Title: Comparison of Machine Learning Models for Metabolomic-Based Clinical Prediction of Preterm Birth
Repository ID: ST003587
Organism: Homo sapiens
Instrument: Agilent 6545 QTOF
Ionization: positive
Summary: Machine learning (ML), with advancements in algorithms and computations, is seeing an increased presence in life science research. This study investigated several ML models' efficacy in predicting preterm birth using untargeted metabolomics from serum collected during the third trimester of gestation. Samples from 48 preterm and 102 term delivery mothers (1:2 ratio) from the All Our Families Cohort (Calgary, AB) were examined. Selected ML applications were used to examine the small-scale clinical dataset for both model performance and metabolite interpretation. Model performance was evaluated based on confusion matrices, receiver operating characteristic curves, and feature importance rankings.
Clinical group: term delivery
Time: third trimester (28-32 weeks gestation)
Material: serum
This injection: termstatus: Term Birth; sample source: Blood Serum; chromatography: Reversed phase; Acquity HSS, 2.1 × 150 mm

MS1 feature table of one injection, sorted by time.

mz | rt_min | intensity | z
247.140 | 4.36 | 7.4e2 | -
583.309 | 4.36 | 7.2e2 | -
136.075 | 4.36 | 1.4e3 | -
419.756 | 4.36 | 1.0e3 | -
273.095 | 4.36 | 8.8e2 | -
834.470 | 4.36 | 7.1e2 | 1
989.565 | 4.37 | 2.9e3 | 1
196.094 | 4.37 | 3.4e3 | -
400.219 | 4.37 | 1.5e3 | -
114.091 | 4.37 | 1.2e3 | -
189.050 | 4.37 | 7.9e2 | -
217.098 | 4.38 | 1.1e3 | -
213.110 | 4.39 | 5.7e3 | -
763.434 | 4.39 | 4.0e3 | 1
166.123 | 4.39 | 3.8e3 | -
303.140 | 4.39 | 3.3e3 | 1
620.339 | 4.39 | 8.0e2 | -
120.055 | 4.39 | 1.6e3 | -
451.213 | 4.40 | 1.0e3 | -
816.460 | 4.40 | 1.0e3 | 1
150.091 | 4.40 | 8.6e2 | -
293.083 | 4.40 | 5.3e3 | 1
235.070 | 4.40 | 2.3e3 | -
161.057 | 4.40 | 9.1e2 | -
525.267 | 4.40 | 7.2e2 | -
377.174 | 4.41 | 1.2e3 | -
291.119 | 4.41 | 7.8e2 | -
269.185 | 4.41 | 7.4e2 | -
284.147 | 4.41 | 2.0e3 | -
609.789 | 4.42 | 2.3e3 | 2
505.871 | 4.42 | 1.7e3 | 3
493.223 | 4.42 | 9.9e2 | 3
237.068 | 4.42 | 7.7e2 | -
521.255 | 4.42 | 7.5e2 | -
750.320 | 4.42 | 1.3e3 | 2
303.167 | 4.42 | 9.9e2 | -
172.133 | 4.42 | 9.2e2 | -
253.138 | 4.42 | 7.0e2 | -
477.305 | 4.43 | 3.2e3 | 1
183.101 | 4.43 | 2.9e3 | -
252.066 | 4.43 | 2.3e3 | 1
497.271 | 4.43 | 1.9e3 | 1
230.084 | 4.43 | 1.3e3 | -
111.116 | 4.43 | 9.2e2 | -
892.511 | 4.44 | 1.3e3 | -
506.276 | 4.44 | 1.1e3 | 2
663.381 | 4.44 | 9.5e2 | -
749.382 | 4.45 | 8.2e2 | 1
497.773 | 4.45 | 7.7e2 | -
171.099 | 4.45 | 2.1e3 | -
746.418 | 4.45 | 1.1e3 | 1
516.758 | 4.45 | 1.0e3 | 2
275.136 | 4.46 | 5.7e3 | 1
242.149 | 4.46 | 8.4e2 | -
475.290 | 4.46 | 1.2e3 | -
476.302 | 4.46 | 1.0e3 | -
285.130 | 4.47 | 5.7e3 | 1
455.261 | 4.47 | 4.9e3 | 1
209.115 | 4.47 | 2.0e3 | -
257.099 | 4.47 | 3.0e3 | 1
973.563 | 4.47 | 1.1e3 | -
212.118 | 4.47 | 7.9e2 | -
874.502 | 4.48 | 2.6e3 | -
207.099 | 4.48 | 2.0e3 | 1
258.131 | 4.48 | 1.6e3 | -
251.089 | 4.48 | 1.6e3 | -
486.280 | 4.48 | 7.9e2 | 1
808.829 | 4.48 | 7.3e2 | 2
217.105 | 4.48 | 7.9e2 | -
475.791 | 4.48 | 7.2e2 | -
240.180 | 4.49 | 5.2e3 | 1
223.153 | 4.49 | 2.3e3 | -
407.224 | 4.49 | 2.3e3 | 1
848.487 | 4.49 | 1.5e3 | -
254.174 | 4.49 | 8.9e2 | -
185.128 | 4.50 | 2.6e3 | -
875.503 | 4.50 | 1.4e3 | -
155.106 | 4.50 | 9.2e2 | -
344.193 | 4.50 | 9.1e2 | -
552.805 | 4.51 | 1.6e3 | -
153.090 | 4.51 | 1.1e3 | -
194.115 | 4.51 | 1.7e3 | -
511.287 | 4.51 | 1.2e3 | -
541.815 | 4.51 | 8.6e2 | -
254.136 | 4.51 | 7.9e2 | -
175.073 | 4.52 | 4.2e3 | 1
179.067 | 4.52 | 2.0e3 | -
553.307 | 4.52 | 1.2e3 | -
609.343 | 4.52 | 7.7e2 | -
583.824 | 4.53 | 7.7e2 | 2
197.115 | 4.53 | 5.1e3 | 1
567.327 | 4.53 | 1.2e3 | -
186.112 | 4.53 | 8.2e2 | -
731.407 | 4.53 | 7.3e2 | 1
279.169 | 4.55 | 4.1e3 | 1
166.086 | 4.55 | 2.2e3 | -
608.340 | 4.55 | 2.0e3 | 2
191.028 | 4.55 | 1.4e3 | -
561.810 | 4.55 | 1.3e3 | 2
129.091 | 4.55 | 1.2e3 | -
289.160 | 4.55 | 1.0e3 | -
530.824 | 4.55 | 9.8e2 | -
124.990 | 4.55 | 7.9e2 | -
617.345 | 4.55 | 1.3e3 | -
565.281 | 4.55 | 7.8e2 | -
566.329 | 4.56 | 3.4e3 | -
188.128 | 4.56 | 7.9e2 | -
985.570 | 4.56 | 1.7e3 | 1
568.791 | 4.56 | 7.1e2 | -
269.099 | 4.57 | 2.2e3 | -
170.117 | 4.57 | 1.7e3 | -
248.125 | 4.57 | 1.4e3 | -
586.357 | 4.57 | 9.4e2 | -
313.664 | 4.57 | 8.4e2 | 2
123.044 | 4.57 | 8.4e2 | -
295.114 | 4.57 | 7.8e2 | -
386.203 | 4.57 | 3.4e3 | 1
253.140 | 4.57 | 2.4e3 | -
663.873 | 4.57 | 1.2e3 | 2
617.846 | 4.57 | 1.0e3 | -
111.080 | 4.57 | 9.9e2 | -
959.554 | 4.57 | 9.8e2 | 1
195.099 | 4.58 | 5.2e3 | -
588.373 | 4.58 | 2.6e3 | 1
294.690 | 4.58 | 1.2e3 | 2
180.101 | 4.58 | 8.8e2 | -
121.101 | 4.58 | 8.4e2 | -
673.380 | 4.58 | 7.4e2 | -
218.175 | 4.58 | 3.6e3 | 1
358.209 | 4.58 | 1.4e3 | 1
224.127 | 4.58 | 8.2e2 | -
257.135 | 4.60 | 3.3e3 | -
273.130 | 4.60 | 2.1e3 | 1
199.131 | 4.60 | 2.0e3 | -
324.143 | 4.60 | 1.9e3 | 1
283.161 | 4.60 | 9.2e2 | -
347.166 | 4.60 | 1.9e3 | 1
255.120 | 4.61 | 4.2e3 | 1
402.234 | 4.61 | 2.0e3 | -
481.275 | 4.61 | 7.0e2 | -
929.544 | 4.61 | 3.6e3 | -
337.211 | 4.62 | 2.1e3 | 1
118.050 | 4.62 | 1.5e3 | -
143.060 | 4.62 | 9.6e2 | -
251.146 | 4.63 | 3.7e3 | 2
265.103 | 4.63 | 1.7e3 | -
245.086 | 4.63 | 1.4e3 | -
393.182 | 4.63 | 1.3e3 | -
83.530 | 4.63 | 1.1e3 | -
106.991 | 4.63 | 9.3e2 | -
58.065 | 4.63 | 5.7e3 | -
104.044 | 4.63 | 5.3e3 | -
930.547 | 4.63 | 1.8e3 | -
138.062 | 4.63 | 1.6e3 | -
287.150 | 4.63 | 1.2e3 | 2
451.249 | 4.64 | 1.1e3 | -
124.036 | 4.64 | 9.7e2 | -
114.091 | 4.64 | 8.1e2 | -
97.036 | 4.64 | 7.6e2 | -
311.079 | 4.64 | 7.6e2 | -
221.078 | 4.64 | 1.8e3 | -
203.044 | 4.65 | 1.1e3 | -
469.277 | 4.65 | 9.5e2 | -
192.101 | 4.66 | 2.6e3 | 1
139.075 | 4.66 | 2.2e3 | -
97.065 | 4.66 | 1.3e3 | -
137.096 | 4.66 | 1.3e3 | -
250.112 | 4.66 | 1.2e3 | -
234.122 | 4.66 | 1.1e3 | -
672.878 | 4.67 | 1.0e3 | 1
263.124 | 4.67 | 9.6e2 | -
307.099 | 4.67 | 1.9e3 | -
641.891 | 4.67 | 7.1e2 | -
199.027 | 4.68 | 7.6e2 | -
183.062 | 4.68 | 3.4e3 | -
723.429 | 4.68 | 2.5e3 | 1
233.114 | 4.69 | 3.2e3 | -
205.044 | 4.69 | 1.3e3 | -
207.098 | 4.69 | 4.0e3 | 1
144.549 | 4.69 | 1.6e3 | -
279.119 | 4.69 | 1.6e3 | -
350.224 | 4.69 | 1.2e3 | 2
283.151 | 4.70 | 6.0e3 | 1
261.156 | 4.70 | 9.0e2 | -
169.086 | 4.71 | 2.0e3 | -
471.736 | 4.71 | 1.6e3 | 2
471.195 | 4.71 | 1.3e3 | -
289.101 | 4.71 | 1.1e3 | -
699.439 | 4.71 | 9.3e2 | -
229.106 | 4.71 | 4.8e3 | 1
386.203 | 4.71 | 3.5e3 | 1
257.135 | 4.71 | 2.7e3 | -
163.549 | 4.71 | 2.1e3 | 2
143.036 | 4.71 | 1.2e3 | -
678.396 | 4.71 | 1.1e3 | -
250.143 | 4.71 | 1.0e3 | -
213.073 | 4.71 | 9.4e2 | -
569.313 | 4.72 | 4.1e3 | 1
143.118 | 4.72 | 2.2e3 | -
719.408 | 4.72 | 1.7e3 | 2
